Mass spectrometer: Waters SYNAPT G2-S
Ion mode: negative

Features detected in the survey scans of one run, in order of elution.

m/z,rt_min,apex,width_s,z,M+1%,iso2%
694.775,13.30,9.1e2,20,-,-,-
390.879,13.30,8.5e2,28,-,-,-
542.826,13.30,8.4e2,56,-,-,-
722.776,13.30,7.7e2,15,-,-,-
848.722,13.30,7.6e2,15,-,-,-
402.906,13.30,7.0e2,15,-,-,-
128.959,13.30,6.6e2,48,-,-,-
406.854,13.30,6.1e2,88,-,-,-
780.730,13.30,5.9e2,35,-,-,-
600.780,13.30,5.6e2,32,-,-,-
628.785,13.30,4.7e2,40,-,-,-
752.728,13.30,4.5e2,15,-,-,-
518.819,13.30,3.3e2,40,-,-,-
197.961,13.30,2.3e2,40,-,-,-
325.183,13.44,1.5e3,32,1,31,-
146.923,13.44,1.4e3,20,-,-,-
114.989,13.44,6.5e2,24,-,-,-
194.905,13.50,1.7e3,41,-,-,-
164.927,13.50,1.6e3,16,-,-,-
132.868,13.50,1.6e3,21,-,-,-
134.865,13.50,1.2e3,28,-,-,-
240.910,13.50,9.4e2,31,-,-,-
149.994,13.50,8.2e2,33,-,-,-
191.919,13.50,3.5e2,28,-,-,-
200.881,13.57,1.3e3,16,-,-,-
224.061,13.57,1.3e3,20,-,-,-
280.621,13.57,1.2e3,16,-,-,-
168.989,13.57,1.2e3,28,-,-,-
184.876,13.57,1.1e3,20,-,-,-
185.884,13.57,9.2e2,25,-,-,-
345.536,13.57,8.5e2,16,-,-,-
265.828,13.57,8.4e2,16,-,-,-
246.886,13.57,7.6e2,23,-,-,-
238.077,13.57,6.6e2,13,-,-,-
246.074,13.63,1.3e3,16,-,-,-
173.871,13.63,8.0e2,20,-,-,-
714.061,13.63,4.3e2,20,-,-,-
148.900,13.63,3.8e2,59,-,-,-
329.837,13.63,3.6e2,15,-,-,-
274.859,13.63,2.1e2,28,-,-,-
